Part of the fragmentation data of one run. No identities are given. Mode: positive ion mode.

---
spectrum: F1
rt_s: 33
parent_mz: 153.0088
peak_list:
  78.9948: 39
  79.0197: 5
  88.9920: 5
  90.9802: 4
  97.0067: 100
  101.0124: 19
  104.9956: 33
  106.9734: 7
  108.9908: 25
  109.0110: 18
  109.9989: 4
  110.0183: 21
  118.0160: 11
  122.9228: 3
  122.9693: 18
  123.0077: 13
  125.9553: 7
  138.9999: 21
  140.9798: 34
  141.0165: 36
  141.9870: 22
  150.9580: 6

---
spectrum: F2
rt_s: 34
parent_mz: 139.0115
peak_list:
  77.9898: 7
  78.9954: 47
  79.0214: 30
  80.9928: 8
  87.9525: 3
  88.9913: 12
  95.9946: 3
  96.9505: 3
  97.0057: 100
  99.0022: 5
  104.9601: 13
  106.0125: 4
  106.9706: 3
  108.9874: 10
  115.0236: 5
  118.0163: 10
  120.9897: 6
  122.9474: 4
  122.9690: 28
  123.9775: 7
  124.9620: 3
  125.9542: 5

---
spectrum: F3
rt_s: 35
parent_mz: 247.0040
peak_list:
  78.9946: 4
  90.9015: 14
  99.0027: 8
  108.9106: 4
  109.9666: 3
  125.0004: 14
  125.9718: 6
  135.9278: 4
  140.9954: 14
  143.0113: 43
  143.9810: 30
  153.8936: 20
  159.0053: 100
  168.9170: 10
  168.9908: 34
  170.8943: 3
  171.9044: 23
  171.9664: 3
  186.9276: 29
  187.0008: 58
  189.9119: 6
  204.9368: 5

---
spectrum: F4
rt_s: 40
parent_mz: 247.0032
peak_list:
  90.9011: 18
  97.0070: 5
  99.0026: 5
  108.9130: 7
  125.0008: 16
  125.9699: 8
  136.0188: 4
  139.0022: 5
  140.9968: 20
  142.9821: 6
  143.0115: 58
  143.9810: 37
  153.8933: 9
  159.0059: 100
  168.9169: 17
  168.9923: 27
  171.9008: 44
  171.9776: 8
  186.9279: 40
  187.0016: 46
  189.9157: 5
  204.9383: 5

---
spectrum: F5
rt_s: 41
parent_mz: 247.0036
peak_list:
  78.9962: 3
  90.9044: 8
  125.0004: 22
  125.9712: 8
  126.9217: 3
  140.9953: 13
  143.0108: 50
  143.9814: 20
  153.8943: 18
  153.9601: 4
  157.0182: 4
  159.0062: 100
  160.9968: 4
  168.9187: 17
  168.9901: 28
  171.9051: 28
  171.9807: 5
  186.9266: 44
  187.0012: 73
  188.0023: 5
  189.9131: 6
  204.9436: 3

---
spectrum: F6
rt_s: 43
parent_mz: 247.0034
peak_list:
  90.9014: 11
  97.0083: 5
  99.0030: 6
  108.9149: 4
  109.9730: 8
  121.9977: 4
  125.0006: 35
  125.9715: 7
  140.9962: 32
  143.0108: 36
  143.9832: 31
  153.8940: 26
  159.0072: 100
  168.9172: 13
  168.9915: 30
  171.9033: 20
  173.9005: 4
  177.0192: 5
  185.0069: 5
  186.9277: 37
  187.0014: 68
  189.9151: 9

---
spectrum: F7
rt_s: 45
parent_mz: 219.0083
peak_list:
  78.9992: 12
  85.9605: 4
  97.0079: 11
  99.0028: 7
  107.9622: 3
  125.9708: 19
  129.0733: 3
  134.9837: 3
  140.9977: 24
  143.9305: 11
  143.9850: 38
  150.0007: 4
  158.8895: 5
  158.9529: 14
  159.0061: 100
  161.9903: 3
  174.9858: 4
  176.9729: 6
  177.0132: 3
  186.9848: 4
  200.9990: 16
  219.0070: 21

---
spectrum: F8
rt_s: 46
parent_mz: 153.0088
peak_list:
  78.9957: 47
  79.0208: 10
  90.9817: 6
  97.0060: 100
  101.0140: 15
  104.9956: 13
  106.9704: 6
  108.9887: 16
  109.0118: 8
  110.0173: 18
  118.0150: 10
  120.9916: 6
  122.9694: 8
  123.0050: 9
  123.0616: 4
  127.0010: 5
  132.0124: 9
  139.0010: 23
  140.9792: 28
  141.0155: 23
  141.9869: 14
  142.9908: 5

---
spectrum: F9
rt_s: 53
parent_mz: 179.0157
peak_list:
  86.0027: 4
  87.9896: 4
  97.0062: 26
  99.0021: 8
  101.0022: 93
  101.9183: 3
  110.0089: 5
  118.0011: 15
  119.0109: 15
  124.9640: 6
  124.9864: 3
  134.9536: 15
  139.9675: 5
  140.0107: 43
  140.9953: 11
  142.9746: 33
  143.9794: 8
  152.9663: 4
  159.0068: 100
  160.9923: 5
  174.9833: 11
  176.9871: 5

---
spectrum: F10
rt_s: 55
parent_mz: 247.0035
peak_list:
  90.9026: 7
  96.9997: 5
  108.9119: 8
  109.9780: 7
  125.0010: 19
  125.9746: 9
  140.9941: 20
  143.0118: 31
  143.9831: 37
  153.8922: 19
  159.0066: 100
  160.0114: 7
  166.9926: 5
  168.9171: 17
  168.9901: 29
  171.9033: 23
  186.9269: 36
  187.0013: 70
  189.9148: 7
  191.9101: 4
  204.9422: 7
  231.0060: 5

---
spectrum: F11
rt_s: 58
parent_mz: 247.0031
peak_list:
  79.0192: 4
  90.9020: 12
  97.0066: 6
  109.9779: 6
  118.9077: 4
  125.0009: 32
  140.9957: 13
  143.0107: 32
  143.9827: 39
  148.9865: 4
  153.8945: 26
  159.0069: 100
  161.9902: 4
  166.9993: 4
  168.9199: 18
  168.9898: 39
  171.9059: 25
  173.9037: 5
  186.9266: 18
  187.0010: 44
  189.9129: 9
  204.9392: 4

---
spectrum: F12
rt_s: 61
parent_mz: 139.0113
peak_list:
  77.0148: 6
  78.9977: 39
  87.0223: 4
  88.9873: 13
  94.9773: 5
  96.9869: 3
  97.0077: 100
  99.0032: 17
  100.0106: 3
  102.9973: 3
  104.9606: 6
  106.9751: 5
  108.9888: 5
  116.9065: 3
  118.0164: 7
  120.0169: 2
  121.9953: 2
  122.1495: 2
  122.9689: 13
  123.9755: 4
  127.0051: 3
  127.9524: 2

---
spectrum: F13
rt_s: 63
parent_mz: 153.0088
peak_list:
  78.9958: 38
  79.0207: 11
  90.9433: 8
  90.9787: 13
  97.0067: 100
  100.9942: 4
  101.0138: 31
  104.9588: 7
  104.9949: 16
  108.9576: 6
  108.9901: 14
  109.0064: 9
  110.0185: 28
  118.0166: 13
  122.9687: 12
  123.0071: 32
  124.9834: 6
  132.0137: 4
  140.9797: 34
  141.0179: 31
  141.9847: 4
  143.9664: 9

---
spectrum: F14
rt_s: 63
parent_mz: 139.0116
peak_list:
  77.9812: 3
  78.9941: 58
  79.0185: 16
  86.9917: 9
  87.0148: 7
  88.9907: 20
  90.9792: 4
  91.0007: 5
  97.0076: 100
  97.9976: 5
  99.0076: 15
  100.9973: 4
  102.9693: 4
  104.9590: 21
  105.9641: 3
  108.9916: 5
  110.0007: 9
  118.0164: 12
  120.0207: 3
  122.9690: 14
  123.9750: 4
  125.0119: 5

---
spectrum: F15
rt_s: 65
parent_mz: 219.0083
peak_list:
  80.9784: 4
  97.0061: 9
  99.0037: 34
  120.0006: 6
  122.9893: 7
  134.9802: 4
  138.0132: 4
  140.9663: 6
  140.9974: 11
  143.9574: 9
  143.9815: 30
  149.0038: 5
  152.9949: 7
  157.0112: 10
  158.9514: 7
  159.0066: 100
  160.9999: 6
  174.9859: 5
  177.0271: 5
  188.9793: 4
  201.0026: 6
  219.0109: 22

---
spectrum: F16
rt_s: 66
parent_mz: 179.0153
peak_list:
  91.0527: 4
  92.9786: 5
  95.0057: 6
  97.0054: 8
  98.9985: 14
  101.0028: 75
  106.0114: 4
  110.0098: 13
  119.0140: 15
  125.9694: 7
  134.9581: 6
  140.0101: 52
  140.9859: 4
  142.9758: 30
  143.9770: 7
  150.9444: 5
  152.9679: 5
  159.0056: 100
  160.9916: 8
  174.9787: 5
  175.9841: 6
  177.0149: 6

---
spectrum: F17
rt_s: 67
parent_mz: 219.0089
peak_list:
  78.9943: 3
  97.0076: 13
  99.0049: 16
  122.9848: 3
  138.9555: 6
  141.0005: 27
  142.9762: 4
  143.9315: 4
  143.9845: 61
  144.0222: 3
  145.9785: 7
  152.9662: 3
  158.9585: 15
  159.0062: 100
  161.0065: 3
  161.9554: 3
  161.9982: 4
  178.9366: 3
  200.9775: 3
  200.9991: 7
  205.9703: 4
  219.0059: 18

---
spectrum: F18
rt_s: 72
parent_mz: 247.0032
peak_list:
  90.9039: 17
  97.0090: 9
  99.0033: 5
  108.9115: 15
  125.0012: 22
  125.9736: 11
  140.9916: 5
  141.9876: 6
  143.0108: 45
  143.9819: 48
  146.0302: 5
  153.8928: 27
  157.0093: 6
  159.0066: 100
  167.0015: 8
  168.9183: 30
  168.9930: 57
  171.9038: 42
  186.9269: 48
  187.0003: 63
  189.9164: 6
  204.9398: 5

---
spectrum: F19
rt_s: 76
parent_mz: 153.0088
peak_list:
  78.9958: 18
  79.0167: 6
  88.9623: 3
  88.9909: 6
  97.0065: 100
  97.0294: 4
  101.0148: 6
  104.9592: 10
  104.9947: 17
  108.9749: 3
  108.9893: 6
  109.0107: 9
  110.0195: 24
  118.0152: 10
  120.9498: 7
  123.0077: 22
  124.9866: 5
  138.9490: 9
  139.0049: 6
  140.9815: 31
  141.0175: 9
  141.9875: 18

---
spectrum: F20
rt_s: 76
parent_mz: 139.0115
peak_list:
  78.9946: 44
  79.0183: 4
  79.9909: 4
  88.9919: 4
  93.9886: 8
  95.0085: 6
  95.9920: 4
  97.0065: 100
  97.9970: 5
  104.9585: 11
  104.9948: 7
  106.0087: 6
  108.9918: 8
  109.0120: 9
  110.0021: 6
  117.0028: 4
  117.9988: 5
  118.0150: 4
  120.9883: 9
  121.9504: 4
  122.9669: 11
  123.9775: 3

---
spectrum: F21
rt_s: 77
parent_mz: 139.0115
peak_list:
  75.9900: 3
  78.9951: 16
  79.0187: 11
  88.9913: 3
  95.9985: 4
  96.9845: 4
  97.0073: 100
  97.9934: 6
  100.9944: 4
  101.9978: 6
  103.9890: 3
  104.9562: 13
  104.9957: 8
  114.1389: 4
  115.0181: 3
  117.0135: 6
  118.0147: 5
  120.9900: 6
  122.9673: 18
  123.9727: 3
  124.9940: 3
  125.9565: 5

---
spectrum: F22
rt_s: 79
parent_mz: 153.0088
peak_list:
  72.9790: 5
  78.9960: 30
  79.0215: 8
  88.9876: 16
  90.9740: 8
  97.0070: 100
  100.9973: 7
  101.0144: 20
  104.9576: 8
  104.9929: 10
  106.9901: 5
  108.9866: 12
  109.0128: 17
  110.0173: 10
  122.9676: 11
  123.0081: 30
  127.0015: 14
  138.9508: 5
  139.0024: 12
  140.9776: 22
  141.0156: 25
  141.9883: 22

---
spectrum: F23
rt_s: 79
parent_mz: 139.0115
peak_list:
  78.9055: 5
  78.9960: 46
  79.0200: 6
  88.9880: 14
  90.9807: 8
  91.9922: 7
  97.0068: 100
  98.9885: 5
  100.9966: 9
  101.9967: 9
  104.9594: 9
  104.9938: 3
  105.9648: 3
  108.9911: 8
  115.0228: 8
  118.0169: 4
  119.0143: 3
  120.9697: 4
  120.9926: 11
  121.9961: 3
  124.9675: 4
  125.9697: 4

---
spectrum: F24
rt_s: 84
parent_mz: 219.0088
peak_list:
  90.9470: 3
  97.0102: 14
  98.9545: 3
  99.0057: 9
  110.9935: 5
  119.9991: 3
  122.9922: 7
  134.9569: 3
  138.9978: 3
  140.9962: 20
  142.9816: 4
  143.9282: 7
  143.9817: 34
  144.9829: 3
  158.9554: 17
  159.0062: 100
  161.9896: 3
  162.0112: 3
  168.9492: 3
  194.9650: 4
  200.9980: 10
  216.0404: 3

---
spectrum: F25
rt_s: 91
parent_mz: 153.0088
peak_list:
  78.9963: 39
  87.9019: 5
  88.9901: 15
  92.0061: 6
  97.0078: 100
  100.9215: 5
  101.0122: 16
  104.9568: 7
  104.9943: 28
  106.9762: 5
  106.9860: 4
  110.0170: 15
  111.0149: 5
  114.0025: 6
  118.0150: 15
  122.9686: 12
  123.0076: 31
  123.1273: 6
  125.0034: 6
  140.9781: 32
  141.0154: 27
  141.9909: 11

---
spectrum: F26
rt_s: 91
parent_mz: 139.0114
peak_list:
  76.9674: 5
  78.9960: 26
  79.0191: 7
  80.9923: 5
  86.9710: 5
  86.9941: 5
  88.9893: 14
  90.9797: 8
  95.9999: 4
  97.0063: 100
  104.9591: 4
  105.9571: 3
  108.9660: 4
  108.9889: 5
  118.0003: 7
  118.0149: 9
  120.9905: 8
  122.9682: 11
  123.9769: 5
  125.9486: 7
  127.0204: 5
  136.9305: 5

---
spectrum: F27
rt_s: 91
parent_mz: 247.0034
peak_list:
  79.0198: 9
  88.9922: 5
  90.9025: 31
  109.9762: 13
  125.0011: 35
  125.9733: 12
  127.9867: 9
  140.9960: 19
  143.0102: 68
  143.9838: 52
  144.9347: 5
  153.8912: 11
  153.9691: 5
  159.0068: 100
  160.0091: 5
  168.9172: 52
  168.9893: 34
  171.9045: 24
  176.9760: 6
  186.9257: 63
  187.0001: 98
  189.9126: 16

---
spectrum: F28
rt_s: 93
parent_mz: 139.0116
peak_list:
  78.9963: 26
  79.0195: 4
  87.9993: 8
  94.9760: 2
  95.0094: 4
  96.9827: 4
  97.0080: 100
  97.9987: 5
  101.9960: 9
  104.0010: 6
  104.9590: 3
  105.9665: 4
  108.9922: 3
  109.0087: 9
  115.0155: 4
  118.9826: 2
  120.9875: 5
  122.9672: 27
  123.9753: 7
  126.9807: 3
  127.9647: 5
  137.0102: 3

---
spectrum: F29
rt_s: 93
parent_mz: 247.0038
peak_list:
  79.0224: 5
  90.9029: 13
  97.0096: 8
  109.9743: 8
  124.9988: 12
  126.9248: 9
  127.9853: 5
  140.9955: 23
  143.0113: 38
  143.9835: 40
  145.0054: 5
  153.8938: 20
  157.0135: 6
  159.0062: 100
  168.9176: 24
  168.9899: 27
  171.9041: 34
  186.9273: 38
  187.0015: 64
  189.9151: 19
  204.0823: 4
  204.9347: 5

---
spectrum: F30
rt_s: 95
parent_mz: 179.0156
peak_list:
  79.0199: 18
  91.0530: 19
  92.0600: 26
  95.0122: 8
  97.9901: 7
  99.0056: 15
  101.0018: 100
  110.0086: 20
  119.0128: 12
  120.9409: 8
  124.9977: 8
  125.9785: 7
  131.9949: 14
  134.9578: 23
  140.0094: 88
  140.9956: 8
  142.9755: 49
  143.9820: 19
  156.9752: 12
  159.0065: 88
  174.9868: 17
  175.9791: 9

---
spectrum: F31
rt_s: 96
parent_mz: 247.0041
peak_list:
  90.9029: 17
  98.9520: 3
  108.9138: 12
  123.0064: 4
  124.9995: 24
  125.9722: 5
  140.9958: 15
  143.0114: 40
  143.9810: 36
  148.0891: 4
  153.8941: 28
  156.0911: 4
  159.0072: 100
  161.9864: 3
  168.9167: 37
  168.9889: 16
  171.9059: 30
  171.9788: 7
  186.9271: 45
  187.0016: 66
  189.9162: 12
  204.9374: 8

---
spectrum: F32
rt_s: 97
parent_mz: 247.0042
peak_list:
  79.0185: 6
  104.9942: 4
  108.9129: 9
  123.0030: 5
  125.0011: 18
  125.9690: 5
  140.9962: 19
  143.0115: 43
  143.9812: 17
  153.8923: 25
  155.8910: 4
  157.0113: 8
  159.0069: 100
  168.9162: 15
  168.9925: 29
  171.9038: 33
  171.9748: 4
  186.9279: 39
  187.0008: 50
  187.9247: 4
  189.9142: 9
  204.9377: 14

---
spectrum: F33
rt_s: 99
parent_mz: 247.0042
peak_list:
  80.9929: 3
  90.9023: 19
  115.0188: 4
  124.9998: 32
  126.9257: 9
  135.9260: 3
  140.9954: 15
  143.0094: 25
  143.9824: 27
  153.8958: 14
  159.0070: 100
  166.9913: 5
  168.9165: 40
  168.9906: 36
  171.9042: 40
  171.9854: 3
  185.0083: 5
  186.9285: 63
  187.0003: 51
  189.9135: 19
  204.9201: 3
  204.9455: 5

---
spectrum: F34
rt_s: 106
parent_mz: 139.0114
peak_list:
  78.9947: 35
  79.0175: 13
  79.9814: 5
  80.9911: 12
  86.9958: 13
  88.9858: 5
  97.0060: 100
  97.0438: 4
  98.0002: 6
  99.0058: 20
  101.9876: 4
  104.9586: 11
  104.9728: 12
  105.9673: 7
  107.9440: 5
  108.9916: 16
  109.0117: 16
  118.9967: 5
  121.9797: 6
  122.9667: 7
  123.9763: 6
  125.9613: 6

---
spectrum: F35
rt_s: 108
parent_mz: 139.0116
peak_list:
  76.9635: 4
  77.9953: 6
  78.9959: 62
  79.0219: 12
  79.9854: 8
  88.0016: 10
  88.9904: 21
  90.9826: 7
  95.9951: 5
  97.0075: 100
  97.9937: 4
  100.9937: 6
  105.0126: 4
  109.0079: 11
  116.0049: 4
  117.0157: 2
  118.0147: 4
  122.9655: 7
  122.9908: 3
  123.9677: 3
  124.9831: 7
  125.9514: 2

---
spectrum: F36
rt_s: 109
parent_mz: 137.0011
peak_list:
  70.0089: 4
  76.9991: 15
  77.9848: 19
  78.0107: 4
  86.0020: 39
  86.9919: 63
  87.0239: 6
  87.9981: 5
  90.9473: 6
  95.0086: 97
  95.9989: 100
  97.0053: 9
  100.0010: 6
  100.9362: 7
  102.9517: 6
  104.0146: 64
  113.0181: 6
  114.9127: 3
  116.0060: 16
  118.9469: 3
  125.0143: 4

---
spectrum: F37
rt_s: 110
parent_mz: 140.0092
peak_list:
  78.9960: 37
  80.9891: 8
  84.9714: 14
  88.9921: 7
  92.9744: 9
  97.0074: 100
  99.0009: 19
  101.0067: 4
  101.9858: 11
  108.9696: 7
  110.0086: 20
  110.9888: 20
  115.0167: 17
  118.0174: 8
  118.9617: 6
  119.0020: 13
  119.8383: 6
  122.9714: 10
  124.9628: 20
  125.0008: 6
  126.9741: 12
  134.9603: 6

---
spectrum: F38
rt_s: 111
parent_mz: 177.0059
peak_list:
  76.9983: 10
  77.9850: 3
  86.0030: 35
  86.9923: 12
  87.9974: 6
  91.0529: 7
  95.0085: 100
  96.0023: 29
  97.0034: 14
  98.9910: 3
  104.0142: 53
  105.0106: 14
  107.9972: 6
  108.9959: 4
  116.0048: 18
  117.0036: 25
  117.9990: 6
  125.0109: 12
  126.0070: 4
  146.0081: 9
  147.0059: 8
  156.9726: 3

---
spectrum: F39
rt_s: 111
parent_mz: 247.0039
peak_list:
  79.0208: 5
  90.9020: 15
  99.0030: 6
  123.0075: 5
  125.0008: 26
  126.9259: 4
  127.9910: 4
  140.9951: 15
  143.0129: 38
  143.9835: 38
  144.9856: 5
  153.8925: 25
  159.0061: 100
  160.0060: 9
  168.9187: 28
  168.9903: 44
  171.9033: 30
  171.9742: 4
  186.9277: 53
  187.0007: 51
  189.9154: 9
  204.9366: 7

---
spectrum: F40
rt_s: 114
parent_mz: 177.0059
peak_list:
  77.9871: 3
  86.0017: 32
  86.9923: 18
  87.9960: 4
  91.0545: 6
  95.0087: 100
  96.0050: 51
  96.9981: 12
  99.9881: 3
  104.0130: 68
  105.0117: 23
  106.9995: 5
  108.9953: 5
  116.0056: 31
  117.0024: 19
  117.9986: 10
  118.9839: 3
  125.0107: 15
  126.0081: 12
  146.0074: 7
  147.0066: 12
  156.9780: 3

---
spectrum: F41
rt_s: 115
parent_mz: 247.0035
peak_list:
  76.8759: 4
  79.0215: 6
  90.9028: 19
  97.0083: 10
  108.9160: 5
  125.0016: 34
  125.9720: 15
  126.9275: 4
  140.9964: 20
  141.9958: 4
  143.0123: 56
  143.9827: 23
  148.0399: 3
  153.8918: 31
  155.8928: 4
  159.0067: 100
  168.9178: 34
  168.9902: 53
  171.9042: 69
  186.9286: 74
  187.0011: 70
  189.9152: 18

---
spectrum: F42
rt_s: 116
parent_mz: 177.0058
peak_list:
  76.9978: 5
  86.0030: 22
  86.9975: 17
  91.0518: 5
  95.0086: 100
  95.9842: 6
  96.0065: 35
  97.0023: 10
  104.0139: 51
  105.0114: 15
  106.0121: 4
  107.0004: 11
  107.9913: 5
  108.9938: 11
  116.0052: 31
  117.0017: 35
  117.9983: 14
  125.0081: 6
  126.0072: 5
  146.0058: 6
  147.0061: 13
  174.9857: 5

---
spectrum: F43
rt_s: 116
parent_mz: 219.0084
peak_list:
  79.0189: 4
  81.0683: 5
  107.0081: 3
  120.9747: 5
  125.9661: 6
  132.0043: 3
  134.9579: 11
  140.9980: 11
  142.9915: 5
  143.9338: 5
  143.9843: 37
  145.0806: 4
  145.9774: 8
  146.0682: 4
  150.9539: 5
  158.9520: 13
  159.0071: 100
  160.0195: 5
  160.1094: 5
  200.9984: 6
  205.0585: 3
  219.0095: 20

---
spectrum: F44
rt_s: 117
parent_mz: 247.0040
peak_list:
  78.9931: 5
  90.9040: 15
  97.0087: 6
  99.0024: 8
  108.9134: 11
  125.0016: 17
  140.9952: 22
  142.9735: 4
  143.0112: 32
  143.9826: 21
  153.8937: 24
  157.0084: 4
  159.0074: 100
  168.9161: 20
  168.9910: 25
  171.9043: 33
  185.0079: 8
  186.9280: 49
  187.0006: 40
  188.9281: 4
  189.9114: 10
  204.9371: 6

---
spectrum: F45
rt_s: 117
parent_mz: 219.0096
peak_list:
  79.0221: 9
  80.9928: 4
  84.9592: 3
  91.0360: 4
  93.9965: 5
  97.0075: 8
  99.0041: 8
  119.0133: 4
  120.9900: 3
  125.9710: 3
  131.9736: 3
  134.0996: 4
  140.9956: 17
  143.9281: 8
  143.9828: 41
  144.9802: 3
  150.9970: 5
  157.0098: 6
  158.9521: 11
  159.0058: 100
  201.0060: 7
  219.0120: 12

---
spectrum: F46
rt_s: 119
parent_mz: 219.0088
peak_list:
  90.9349: 2
  99.0024: 7
  101.0058: 4
  106.0598: 4
  122.9851: 4
  125.0040: 3
  129.9287: 2
  132.9544: 3
  134.9566: 6
  140.9967: 12
  141.0260: 5
  142.9736: 7
  143.9294: 5
  143.9824: 54
  152.9641: 8
  157.0143: 6
  158.9547: 14
  159.0069: 100
  189.0067: 7
  189.0964: 3
  200.9993: 4
  219.0093: 9

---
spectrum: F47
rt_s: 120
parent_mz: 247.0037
peak_list:
  85.1198: 5
  90.9046: 9
  99.0031: 5
  108.9132: 8
  109.9764: 8
  111.0450: 5
  125.0018: 19
  140.9946: 9
  143.0101: 47
  143.9834: 50
  153.8928: 38
  157.0036: 5
  159.0068: 82
  168.9155: 49
  168.9917: 31
  171.9036: 53
  186.0169: 6
  186.9275: 77
  187.0008: 100
  189.9133: 8
  204.9099: 5
  204.9357: 10

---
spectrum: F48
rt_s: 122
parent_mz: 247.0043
peak_list:
  90.9028: 26
  98.9985: 9
  106.0691: 5
  108.9135: 6
  109.9783: 7
  125.0012: 33
  126.9254: 9
  140.9944: 25
  143.0101: 38
  143.9832: 49
  144.9329: 6
  153.8938: 25
  159.0073: 100
  161.9922: 8
  168.9158: 22
  168.9906: 38
  171.9045: 57
  185.0003: 6
  186.8998: 6
  186.9276: 93
  187.0007: 58
  189.9151: 8

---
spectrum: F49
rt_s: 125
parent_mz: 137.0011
peak_list:
  69.9877: 3
  76.9950: 6
  77.9733: 7
  77.9868: 24
  78.9906: 5
  79.0216: 3
  80.0023: 3
  86.0013: 13
  86.9918: 62
  87.9917: 5
  89.9955: 3
  95.0087: 100
  95.1095: 5
  96.0000: 31
  97.0032: 19
  101.9988: 4
  104.0138: 49
  116.0044: 22
  117.9992: 3
  125.0129: 7
  126.0094: 3
  128.9883: 3

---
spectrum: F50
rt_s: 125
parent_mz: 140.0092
peak_list:
  78.9941: 13
  80.9728: 15
  80.9928: 20
  81.0546: 14
  96.9794: 15
  97.0092: 100
  98.9796: 21
  99.0011: 94
  106.9522: 29
  109.9803: 8
  118.0005: 17
  119.0216: 9
  120.9429: 12
  125.9560: 8
  135.0253: 9

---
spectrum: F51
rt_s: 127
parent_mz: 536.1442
peak_list:
  85.0270: 14
  97.0181: 5
  98.9743: 12
  127.0405: 8
  145.0486: 10
  161.0121: 6
  179.0222: 6
  219.0181: 36
  221.0123: 8
  237.0287: 54
  239.0207: 19
  255.0349: 10
  257.0363: 32
  273.0623: 10
  281.0318: 9
  299.0250: 5
  364.0918: 16
  365.0571: 8
  383.0674: 67
  384.0605: 8
  401.0750: 100
  402.0805: 21

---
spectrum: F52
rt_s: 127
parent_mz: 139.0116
peak_list:
  69.9807: 11
  78.9944: 25
  88.9933: 20
  90.9776: 9
  92.0583: 8
  93.9749: 11
  95.9865: 14
  97.0076: 100
  97.9951: 9
  106.9696: 5
  108.9884: 26
  120.9527: 6
  120.9923: 5
  122.9660: 11
  124.9677: 13
  125.9513: 7
  135.9493: 7

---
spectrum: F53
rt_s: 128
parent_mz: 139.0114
peak_list:
  78.0699: 9
  78.9945: 47
  79.0155: 5
  86.0065: 10
  86.9918: 53
  87.9921: 9
  88.9347: 4
  88.9915: 19
  90.9787: 4
  91.9686: 7
  94.9716: 2
  97.0067: 100
  97.0550: 10
  104.0084: 5
  104.9566: 7
  118.0144: 14
  120.9883: 9
  122.9689: 23
  123.9751: 4
  124.9641: 11
  125.9544: 7
  127.0007: 3

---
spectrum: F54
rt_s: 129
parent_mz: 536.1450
peak_list:
  83.0102: 9
  85.0289: 10
  97.0265: 19
  105.0348: 9
  158.9591: 14
  177.0926: 10
  181.0356: 10
  182.9965: 10
  207.0122: 20
  211.0189: 13
  219.0112: 12
  221.0135: 14
  237.0276: 25
  239.0231: 19
  259.1237: 12
  365.0529: 17
  382.9531: 10
  383.0671: 63
  401.0747: 100
  403.1097: 9
  419.1003: 11
  457.1082: 9

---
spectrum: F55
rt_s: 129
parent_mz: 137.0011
peak_list:
  74.0109: 3
  74.9715: 4
  76.9982: 13
  77.9871: 18
  78.0153: 3
  86.0022: 23
  86.9918: 100
  87.9074: 3
  87.9260: 5
  87.9925: 5
  89.9003: 3
  90.0000: 9
  95.0086: 95
  95.9725: 4
  95.9985: 91
  97.0035: 18
  99.0076: 4
  104.0137: 29
  107.0006: 12
  116.0066: 15
  118.9534: 7
  125.0076: 6

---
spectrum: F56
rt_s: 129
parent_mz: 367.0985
peak_list:
  70.0264: 5
  82.0210: 6
  158.0721: 4
  159.0074: 4
  165.0009: 7
  168.9609: 5
  169.9619: 5
  172.9902: 5
  183.0112: 8
  185.0436: 10
  198.0669: 4
  201.0180: 8
  205.0459: 32
  213.0215: 10
  221.1291: 4
  231.0307: 5
  234.9843: 14
  274.0395: 6
  289.1825: 4
  292.0020: 4
  323.0008: 4
  367.1003: 100

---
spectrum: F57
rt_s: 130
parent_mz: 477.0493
peak_list:
  144.9617: 7
  158.9732: 22
  176.9832: 13
  194.9768: 8
  212.9850: 15
  216.9789: 12
  223.0914: 10
  234.9871: 20
  235.9825: 7
  236.9796: 8
  248.9852: 8
  253.0048: 12
  254.9986: 9
  255.0212: 10
  272.9781: 8
  297.0561: 9
  333.0067: 12
  339.2213: 9
  371.0118: 8
  381.0244: 100
  386.0499: 8
  399.0383: 15

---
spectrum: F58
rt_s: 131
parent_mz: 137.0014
peak_list:
  77.9859: 12
  80.0078: 7
  86.0022: 33
  86.9624: 4
  86.9912: 100
  87.0163: 4
  87.9134: 4
  87.9254: 5
  87.9949: 9
  95.0087: 75
  95.9978: 65
  96.0432: 3
  97.0036: 4
  100.9903: 5
  104.0142: 41
  108.0100: 3
  109.9778: 5
  116.0050: 33
  116.9846: 4
  118.9453: 4
  125.0134: 8
  128.9792: 4

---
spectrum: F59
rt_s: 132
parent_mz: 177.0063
peak_list:
  76.9967: 11
  77.9834: 5
  78.9948: 3
  86.0039: 16
  86.9937: 10
  87.9914: 3
  91.0506: 3
  95.0088: 100
  96.0058: 23
  97.0025: 7
  102.9515: 3
  104.0132: 31
  105.0114: 12
  106.9978: 3
  108.9942: 9
  116.0054: 18
  117.0036: 13
  117.9996: 5
  125.0102: 6
  126.0090: 11
  146.0077: 5
  147.0050: 7

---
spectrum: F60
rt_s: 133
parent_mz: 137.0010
peak_list:
  69.9793: 5
  74.9734: 3
  77.0004: 4
  77.9870: 30
  78.9973: 4
  79.0189: 4
  80.0112: 3
  85.9443: 3
  86.0031: 34
  86.9922: 61
  87.9289: 5
  95.0083: 100
  95.9986: 92
  97.0046: 11
  102.9545: 4
  104.0138: 27
  104.0736: 3
  105.0028: 6
  108.0128: 8
  116.0057: 20
  120.9654: 3
  125.0099: 5

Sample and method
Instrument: Maxis II HD Bruker q-TOF
Preparation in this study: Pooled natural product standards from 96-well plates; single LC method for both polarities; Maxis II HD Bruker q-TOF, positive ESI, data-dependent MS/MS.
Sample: run type: standard
Dataset: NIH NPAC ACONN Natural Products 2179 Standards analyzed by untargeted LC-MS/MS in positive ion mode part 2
